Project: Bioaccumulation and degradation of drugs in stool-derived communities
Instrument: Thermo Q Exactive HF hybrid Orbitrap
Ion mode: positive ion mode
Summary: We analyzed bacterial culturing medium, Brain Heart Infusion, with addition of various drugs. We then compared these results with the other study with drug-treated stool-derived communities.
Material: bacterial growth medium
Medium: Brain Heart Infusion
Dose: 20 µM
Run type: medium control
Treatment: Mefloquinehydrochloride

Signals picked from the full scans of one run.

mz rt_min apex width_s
198.1238 1.11 3.2e6 8
154.0863 1.11 1.4e6 16
216.0855 1.11 1.3e6 35
138.0914 1.11 7.4e5 18
460.1805 1.11 4.5e5 3
472.1862 1.11 3.4e5 4
549.1934 1.12 8.4e5 3
214.1076 1.12 7.1e5 7
494.1337 1.12 7.1e5 9
492.1178 1.12 6.1e5 5
279.0832 1.12 4.9e5 6
365.0907 1.12 3.9e5 5
229.1183 1.13 4.3e6 5
105.0662 1.13 7.5e5 5
176.0918 1.14 1.1e6 4
281.1067 1.14 4.3e5 6
355.1863 1.14 4.0e5 8
74.0969 1.14 4.7e6 8
158.0812 1.14 4.6e6 4
166.0975 1.14 3.1e6 21
197.1730 1.14 2.5e6 102
153.0659 1.14 2.1e6 4
152.0706 1.14 1.7e6 6
324.0641 1.14 1.5e6 5
193.0584 1.14 9.7e5 4
253.1182 1.14 8.8e5 13
116.1072 1.14 8.0e5 7
233.1131 1.14 7.3e5 12
213.1002 1.14 7.2e5 6
232.0829 1.14 5.5e5 7
198.0874 1.14 5.5e5 5
537.5357 1.14 4.2e5 29
190.0975 1.14 4.0e5 7
245.1106 1.14 3.8e5 7
227.0850 1.14 3.6e5 8
100.0396 1.15 1.6e6 5
84.0448 1.15 7.3e5 6
258.1336 1.15 6.3e5 19
251.1755 1.15 6.1e5 14
230.1217 1.15 5.1e5 5
404.1539 1.15 4.5e5 4
72.0449 1.15 4.3e5 6
456.1913 1.15 3.5e5 5
553.2979 1.15 3.4e5 5
198.0741 1.15 3.2e5 3
234.0849 1.15 3.4e6 6
423.1988 1.15 9.5e5 4
129.0660 1.15 9.4e5 6
248.1132 1.15 6.9e5 10
136.0427 1.15 5.2e5 5
371.2289 1.15 3.6e5 4
248.1007 1.16 1.8e6 5
213.0871 1.16 6.3e5 5
267.0775 1.17 3.3e6 7
312.0278 1.17 1.1e6 6
307.0488 1.17 1.1e6 6
283.0514 1.17 9.0e5 6
117.0661 1.17 4.2e5 6
445.1811 1.17 3.8e5 5
74.0970 1.18 4.0e6 2
185.1114 1.18 9.0e5 8
477.1181 1.18 7.5e5 5
487.2302 1.18 4.5e5 5
271.1765 1.18 6.5e5 7
509.2123 1.18 4.8e5 5
250.1163 1.19 8.7e5 9
61.2732 1.19 6.3e5 7
303.1485 1.19 4.5e5 8
61.2742 1.19 4.3e5 8
207.1493 1.19 3.3e5 9
292.1689 1.19 3.3e5 7
282.1197 1.20 4.0e6 8
247.1111 1.20 3.0e6 9
293.1132 1.20 2.3e6 7
215.1178 1.20 2.0e6 9
260.1057 1.20 1.4e6 9
263.1239 1.20 1.4e6 9
156.1132 1.20 9.8e5 9
328.9155 1.20 4.6e5 13
323.1116 1.20 4.7e5 11
111.0919 1.22 4.2e6 8
139.1230 1.22 1.1e6 9
177.1386 1.22 5.6e5 9
281.1860 1.22 3.6e5 11
321.1922 1.22 1.3e6 7
214.1338 1.22 8.6e5 10
376.0591 1.22 6.8e5 6
150.0584 1.22 5.2e5 14
239.1391 1.23 8.0e5 10
206.0562 1.23 5.6e5 6
231.0799 1.23 5.3e5 8
182.0925 1.23 3.7e5 8
298.1163 1.24 4.1e6 10
278.1863 1.24 4.0e5 10
259.1078 1.24 4.7e6 9
301.1296 1.24 4.3e6 9
314.0902 1.24 8.5e5 10
69.0328 1.24 4.6e5 8
573.2433 1.24 3.6e5 7
273.1922 1.24 3.4e5 8
211.1078 1.25 2.0e6 11
222.0874 1.25 6.2e5 9
447.1988 1.25 3.6e5 14
235.1078 1.25 3.6e5 10
69.0340 1.25 3.4e5 7
565.5667 1.25 3.4e5 38
127.0391 1.26 1.7e6 7
231.1340 1.26 1.6e6 7
422.2035 1.26 3.3e5 4
166.0864 1.26 3.8e6 12
120.0810 1.26 2.3e6 11
311.0737 1.26 8.1e5 9
260.1120 1.26 5.1e5 5
242.0223 1.26 4.3e5 5
210.1238 1.26 3.4e5 13
169.0584 1.27 2.0e6 5
72.0813 1.28 1.8e6 42
241.1183 1.28 3.6e5 16
74.0969 1.29 4.7e6 3
146.0812 1.29 3.7e5 8
124.0951 1.29 1.3e6 3
132.0657 1.29 1.0e6 6
224.0918 1.29 6.1e5 8
216.1425 1.29 4.1e5 23
156.0656 1.29 3.4e5 9
263.1063 1.30 3.8e5 7
90.0553 1.31 2.4e6 10
195.1129 1.31 1.3e6 6
102.0553 1.31 4.0e5 19
60.0449 1.31 2.8e6 6
446.1957 1.31 1.1e6 15
159.0917 1.31 5.6e5 7
227.0113 1.31 4.9e5 6
140.0529 1.31 4.4e5 5
344.0540 1.31 4.4e5 4
202.1067 1.31 3.5e5 12
342.2025 1.32 4.5e6 15
124.0951 1.32 2.2e6 3
241.1547 1.32 2.1e6 8
223.1441 1.32 2.0e6 9
181.1336 1.32 2.0e6 12
316.1867 1.32 1.5e6 17
338.1688 1.32 4.8e5 12
233.1285 1.32 4.4e5 7
168.0478 1.32 4.3e5 7
270.0950 1.32 4.0e5 23
170.1540 1.32 3.6e5 11
144.0656 1.33 6.0e5 7
216.9058 1.33 3.4e5 7
223.1078 1.33 3.2e5 12
364.1850 1.33 4.5e5 12
218.9038 1.33 3.5e5 6
251.1027 1.34 7.1e5 9
119.0898 1.34 5.2e5 10
228.0849 1.35 3.8e5 11
292.1181 1.35 3.6e5 8
201.1234 1.36 1.6e6 10
136.0619 1.37 9.0e5 8
397.2447 1.37 8.3e5 8
125.1075 1.37 8.1e5 8
115.0868 1.37 7.5e5 7
169.1336 1.37 6.9e5 9
249.0845 1.37 6.8e5 5
180.0880 1.37 4.8e5 9
286.1762 1.37 3.9e5 14
252.1092 1.37 4.4e6 7
161.0921 1.37 2.8e6 5
201.1023 1.37 1.8e6 9
197.0922 1.37 1.2e6 7
136.0951 1.37 6.4e5 8
143.0816 1.37 5.2e5 6
253.1912 1.37 4.5e5 9
453.2708 1.37 3.6e5 21
288.1959 1.37 3.3e5 7
190.1074 1.38 1.5e6 9
322.0486 1.38 1.5e6 6
507.1178 1.38 6.6e5 4
257.1133 1.38 5.9e5 8
255.1339 1.38 4.9e5 9
363.0750 1.38 3.3e5 6
268.1450 1.38 3.3e5 10
72.0813 1.40 1.9e6 13
184.0969 1.40 6.3e5 10
212.0933 1.40 5.7e5 9
435.2215 1.40 1.4e6 9
199.1886 1.40 1.1e6 67
172.0969 1.40 6.8e5 17
273.1598 1.40 5.1e5 11
222.0873 1.40 5.1e5 10
127.0613 1.40 4.8e5 2
254.1025 1.40 3.7e5 5
112.0760 1.40 3.7e5 10
195.0765 1.41 4.6e6 9
413.2395 1.41 1.8e6 10
230.1024 1.41 1.7e6 33
316.1293 1.41 1.4e6 6
492.1178 1.41 1.0e6 5
449.2373 1.41 8.7e5 11
263.1503 1.41 4.9e5 19
79.0243 1.41 3.5e5 5
